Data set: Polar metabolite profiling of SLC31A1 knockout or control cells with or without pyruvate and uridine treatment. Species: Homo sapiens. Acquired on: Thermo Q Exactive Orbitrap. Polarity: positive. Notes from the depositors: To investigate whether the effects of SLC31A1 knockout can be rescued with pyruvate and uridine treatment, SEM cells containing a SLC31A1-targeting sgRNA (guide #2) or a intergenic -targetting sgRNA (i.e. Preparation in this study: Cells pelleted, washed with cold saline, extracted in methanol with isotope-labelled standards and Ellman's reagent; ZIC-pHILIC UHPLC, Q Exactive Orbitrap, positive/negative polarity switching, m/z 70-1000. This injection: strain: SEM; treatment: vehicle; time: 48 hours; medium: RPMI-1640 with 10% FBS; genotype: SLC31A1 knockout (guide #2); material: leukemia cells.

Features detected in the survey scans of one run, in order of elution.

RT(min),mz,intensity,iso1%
14.09,185.134,5.9e4,-
14.09,218.186,5.7e4,-
14.09,714.554,4.8e4,-
14.09,74.023,4.6e4,-
14.09,175.090,4.2e4,-
14.09,263.104,3.3e4,-
14.09,122.084,3.2e4,-
14.09,478.082,2.9e4,-
14.11,130.098,4.0e5,8
14.11,219.083,1.6e5,-
14.11,116.071,1.5e5,-
14.11,253.096,1.2e5,-
14.11,138.105,1.2e5,-
14.11,167.104,1.0e5,-
14.11,185.136,8.1e4,-
14.11,163.071,7.0e4,-
14.11,779.785,6.2e4,-
14.11,238.115,6.0e4,-
14.11,179.090,5.4e4,-
14.11,219.109,5.4e4,-
14.11,187.131,5.2e4,-
14.11,241.155,4.8e4,-
14.11,393.290,4.0e4,-
14.11,229.091,3.9e4,-
14.11,131.129,3.6e4,-
14.11,830.589,3.6e4,-
14.11,237.081,3.5e4,-
14.11,126.128,3.4e4,-
14.11,214.180,3.3e4,-
14.11,97.991,3.0e4,-
14.14,175.112,3.2e5,-
14.14,70.065,2.4e5,-
14.14,184.130,1.6e5,-
14.14,207.109,1.4e5,-
14.14,175.129,1.3e5,-
14.14,170.118,4.3e4,-
14.14,89.071,3.8e4,-
14.14,87.079,3.7e4,-
14.14,235.057,3.5e4,-
14.14,248.124,3.5e4,-
14.14,112.095,3.3e4,-
14.14,227.184,3.2e4,-
14.16,185.119,1.0e5,-
14.16,175.105,7.1e4,-
14.16,73.063,4.1e4,-
14.16,391.051,3.5e4,-
14.16,222.112,3.3e4,-
14.16,185.194,3.1e4,-
14.19,175.059,8.7e4,-
14.19,709.930,5.1e4,-
14.19,827.918,3.7e4,82
14.19,113.071,3.2e4,-
14.21,521.063,6.9e4,20
14.21,124.041,3.7e4,-
14.21,114.111,3.2e4,-
14.21,185.184,3.2e4,-
14.21,993.501,2.9e4,-
14.21,187.181,2.9e4,-
14.24,714.805,5.9e4,-
14.24,460.203,2.9e4,-
14.26,136.062,2.2e5,-
14.26,212.212,1.1e5,-
14.26,186.197,7.3e4,-
14.26,198.149,3.4e4,-
14.29,710.216,6.1e4,-
14.29,98.096,5.3e4,-
14.29,211.169,3.3e4,-
14.29,491.065,2.9e4,-
14.39,531.060,5.1e4,-
14.42,526.104,8.4e4,-
14.47,184.181,2.5e5,-
14.50,419.061,4.7e4,-
14.52,189.135,1.1e5,-
14.58,102.055,2.9e5,-
14.70,456.937,7.9e4,-
14.73,129.066,4.8e4,-
14.76,257.933,7.0e4,-
14.81,779.603,3.9e4,-
14.86,190.119,3.9e4,-
14.89,284.196,4.1e4,-
14.94,505.063,5.4e4,-
15.09,552.102,3.7e4,-
15.14,798.993,3.6e4,-
15.20,498.109,7.1e4,19
15.25,154.044,6.4e4,-
15.33,714.555,3.5e4,-
15.38,228.232,3.0e4,-
15.43,172.133,1.1e5,13
15.43,273.254,3.1e4,-
15.51,191.128,1.2e5,-
15.90,206.114,7.3e4,-
15.92,141.051,4.4e4,-
16.00,236.124,4.5e4,-
16.03,552.102,4.2e4,-
16.08,710.071,3.0e4,-
16.13,280.983,5.2e4,-
16.15,400.886,5.0e4,-
16.21,162.087,6.7e4,-
16.21,346.981,4.2e4,-
16.26,146.092,7.9e4,-
